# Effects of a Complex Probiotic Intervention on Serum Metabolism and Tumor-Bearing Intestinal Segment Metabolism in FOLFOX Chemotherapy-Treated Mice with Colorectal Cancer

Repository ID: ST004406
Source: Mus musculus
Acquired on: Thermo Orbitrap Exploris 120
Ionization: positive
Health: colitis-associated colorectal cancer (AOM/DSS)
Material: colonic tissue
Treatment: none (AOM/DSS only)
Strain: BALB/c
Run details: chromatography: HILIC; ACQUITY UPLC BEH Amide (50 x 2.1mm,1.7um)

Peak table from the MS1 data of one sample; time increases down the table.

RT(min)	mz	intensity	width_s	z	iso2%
0.70	676.527	5.1e5	7	1	-
0.70	691.546	3.3e5	6	-	-
0.70	79.614	3.3e5	7	-	-
0.70	104.070	1.5e5	25	-	-
0.71	186.221	1.7e6	7	1	-
0.71	78.505	1.3e6	7	-	-
0.71	728.520	9.8e5	6	1	-
0.71	734.655	8.4e5	5	1	-
0.71	749.586	8.4e5	9	-	-
0.71	714.506	8.3e5	7	1	-
0.71	760.674	7.9e5	3	-	-
0.71	300.191	5.1e5	5	-	-
0.71	78.616	4.9e5	5	-	-
0.71	702.506	3.2e5	5	1	-
0.71	816.575	2.9e5	4	-	-
0.71	79.838	2.6e5	7	-	-
0.71	678.542	2.2e5	6	-	-
0.71	862.628	1.8e5	6	-	-
0.71	183.644	1.8e5	8	-	-
0.71	152.070	1.4e5	18	-	-
0.72	692.558	2.3e6	7	1	-
0.72	113.071	7.0e5	5	-	-
0.72	99.055	7.0e5	5	-	-
0.72	734.637	5.0e5	7	-	-
0.72	80.062	4.0e5	7	-	-
0.72	760.656	3.6e5	3	-	-
0.72	302.170	2.6e5	5	-	-
0.72	744.496	2.4e5	5	-	-
0.72	370.258	2.2e5	7	-	-
0.72	696.438	2.1e5	5	-	-
0.72	664.526	2.0e5	5	-	-
0.72	688.492	1.8e5	5	-	-
0.72	824.654	1.8e5	8	-	-
0.72	511.302	1.7e5	4	-	-
0.72	79.725	1.5e5	6	-	-
0.72	78.281	1.5e5	4	-	-
0.72	860.618	1.4e5	4	-	-
0.72	754.476	1.3e5	21	-	-
0.73	678.506	1.4e6	5	1	-
0.73	692.521	1.3e6	6	1	12
0.73	690.506	8.3e5	7	1	-
0.73	348.326	6.0e5	4	-	-
0.73	81.045	2.6e5	5	-	-
0.73	744.489	2.2e5	5	-	-
0.73	842.588	2.1e5	11	-	-
0.73	381.188	2.0e5	3	-	-
0.73	233.092	1.8e5	13	-	-
0.73	676.491	1.4e5	7	-	-
0.73	527.435	1.2e5	5	-	-
0.75	207.097	2.0e6	4	1	-
0.75	750.597	6.3e5	7	1	-
0.75	788.539	5.3e5	5	1	-
0.75	800.578	3.5e5	13	1	-
0.75	242.113	3.4e5	4	-	-
0.75	217.118	3.4e5	4	-	-
0.75	746.511	3.3e5	26	-	-
0.75	826.597	3.3e5	9	-	-
0.75	159.076	2.4e5	5	-	-
0.75	842.660	1.8e5	5	-	-
0.75	841.649	1.8e5	6	-	-
0.75	189.087	1.8e5	4	-	-
0.75	817.648	1.7e5	5	-	-
0.75	306.118	1.6e5	13	-	-
0.75	775.639	1.2e5	7	-	-
0.76	177.087	7.1e5	4	-	-
0.76	270.315	6.6e5	5	-	-
0.76	244.190	6.0e5	4	-	-
0.76	168.065	2.2e5	12	-	-
0.76	828.607	1.6e5	5	-	-
0.76	300.289	1.5e5	13	-	-
0.76	517.330	1.4e5	6	-	-
0.76	778.477	1.4e5	23	-	-
0.77	226.180	1.0e6	3	-	-
0.77	529.530	2.4e5	3	-	-
0.77	110.071	2.0e5	27	-	-
0.77	100.112	2.0e5	23	-	-
0.77	167.092	1.9e5	4	-	-
0.77	187.107	1.7e5	7	-	-
0.77	170.080	1.5e5	13	-	-
0.78	251.077	7.5e5	4	-	-
0.78	400.305	3.7e5	5	-	-
0.78	337.237	3.4e5	6	-	-
0.78	482.404	2.8e5	38	-	-
0.78	261.126	2.2e5	7	-	-
0.78	120.065	2.2e5	12	-	-
0.78	430.404	1.6e5	4	-	-
0.78	828.538	1.3e5	4	-	-
0.79	173.071	8.3e5	27	-	-
0.79	166.050	7.7e5	7	-	-
0.79	316.321	6.0e5	4	-	-
0.79	870.655	1.4e5	7	-	-
0.79	468.389	1.3e5	5	-	-
0.80	232.129	1.1e6	5	-	-
0.80	274.274	8.9e5	24	1	-
0.80	242.284	7.8e5	5	1	-
0.80	214.118	7.1e5	4	-	-
0.80	215.102	4.7e5	4	-	-
0.80	802.595	4.5e5	8	1	23
0.80	189.066	3.7e5	27	-	-
0.80	540.446	2.5e5	69	-	-
0.80	545.271	2.5e5	6	-	-
0.80	175.086	1.7e5	29	-	-
0.80	520.509	1.5e5	24	-	-
0.80	155.118	1.3e5	27	-	-
0.81	281.095	1.6e6	7	1	-
0.81	286.310	2.9e5	5	-	-
0.81	199.180	1.6e5	32	-	-
0.81	157.097	1.4e5	3	-	-
0.81	650.475	1.3e5	6	-	-
0.81	174.123	1.3e5	3	-	-
0.81	761.679	1.3e5	4	-	-
0.82	99.092	3.3e5	23	-	-
0.82	349.153	2.8e5	5	-	-
0.82	72.081	2.6e5	26	-	-
0.82	814.557	2.5e5	15	1	-
0.82	372.274	1.9e5	11	-	-
0.82	660.511	1.6e5	6	-	-
0.82	840.572	1.2e5	11	-	-
0.83	200.237	1.2e6	5	1	-
0.83	70.029	5.9e5	23	-	-
0.83	108.055	4.9e5	27	-	-
0.83	248.124	3.4e5	4	-	-
0.83	192.048	2.7e5	5	-	-
0.83	209.074	2.7e5	3	-	-
0.83	100.076	2.1e5	32	-	-
0.83	868.642	1.7e5	7	-	-
0.83	452.221	1.7e5	8	-	-
0.83	628.500	1.4e5	29	-	-
0.83	139.988	1.3e5	24	-	-
0.83	282.119	1.2e5	3	-	-
0.84	111.055	1.5e6	27	1	-
0.84	774.562	6.3e5	7	1	-
0.84	440.300	5.7e5	9	1	-
0.84	497.279	2.3e5	8	-	-
0.84	842.628	2.2e5	5	-	-
0.84	114.091	1.9e5	23	-	-
0.84	412.269	1.9e5	6	-	-
0.84	97.039	1.8e5	28	-	-
0.84	303.166	1.7e5	3	-	-
0.84	317.182	1.6e5	5	-	-
0.84	359.221	1.4e5	5	-	-
0.84	830.509	1.3e5	23	-	-
0.86	313.154	8.8e5	9	1	-
0.86	169.076	6.8e5	27	-	-
0.86	145.072	6.7e5	4	-	-
0.86	199.080	4.2e5	4	-	-
0.86	116.045	2.3e5	4	-	-
0.86	215.054	2.2e5	4	-	-
0.86	73.040	2.0e5	5	-	-
0.86	341.211	1.4e5	4	-	-
0.86	102.066	1.3e5	6	-	-
0.86	414.285	1.3e5	17	-	-
0.86	444.332	1.2e5	17	-	-
0.86	75.055	1.2e5	26	-	-
0.87	260.160	6.0e5	4	-	-
0.87	86.096	2.4e5	31	-	-
0.87	331.197	2.3e5	5	-	-
0.87	149.071	2.0e5	26	-	-
0.87	507.269	1.4e5	8	-	-
0.87	214.253	1.4e5	5	-	-
0.88	175.082	1.4e6	4	-	-
0.88	318.300	1.1e6	5	1	-
0.88	235.119	1.1e6	5	1	-
0.88	197.064	4.4e5	3	-	-
0.88	806.509	3.1e5	30	1	-
0.88	103.050	2.9e5	4	-	-
0.88	191.081	2.3e5	24	-	-
0.88	115.050	1.5e5	3	-	-
0.88	858.589	1.4e5	17	-	-
0.89	318.148	1.3e6	7	1	-
0.89	485.287	7.0e5	8	1	-
0.89	467.276	3.7e5	8	-	-
0.89	299.089	3.2e5	24	-	-
0.89	180.087	2.0e5	6	-	-
0.89	128.082	1.9e5	26	-	-
0.89	273.090	1.4e5	3	-	-
0.89	523.243	1.3e5	7	-	-
0.90	181.028	9.6e5	25	-	-
0.90	262.139	8.6e5	4	-	-
0.90	140.002	8.2e5	24	-	-
0.90	371.229	4.2e5	11	1	-
0.90	87.055	3.1e5	28	-	-
0.90	125.038	2.3e5	3	-	-
0.90	242.113	1.7e5	5	-	-
0.90	136.087	1.7e5	5	-	-
0.90	177.066	1.5e5	24	-	-
0.90	357.213	1.3e5	9	-	-
0.91	200.103	2.1e6	3	1	-
0.91	201.087	1.2e6	4	-	-
0.91	302.305	1.0e6	5	1	-
0.91	648.338	4.0e5	5	1	-
0.91	95.060	2.3e5	4	-	-
0.91	256.069	2.3e5	4	-	-
0.91	498.319	2.2e5	26	-	-
0.91	240.095	2.0e5	4	-	-
0.91	274.093	1.8e5	21	-	-
0.91	169.060	1.7e5	6	-	-
0.91	85.076	1.7e5	27	-	-
0.91	452.394	1.7e5	67	-	-
0.91	141.102	1.7e5	33	-	-
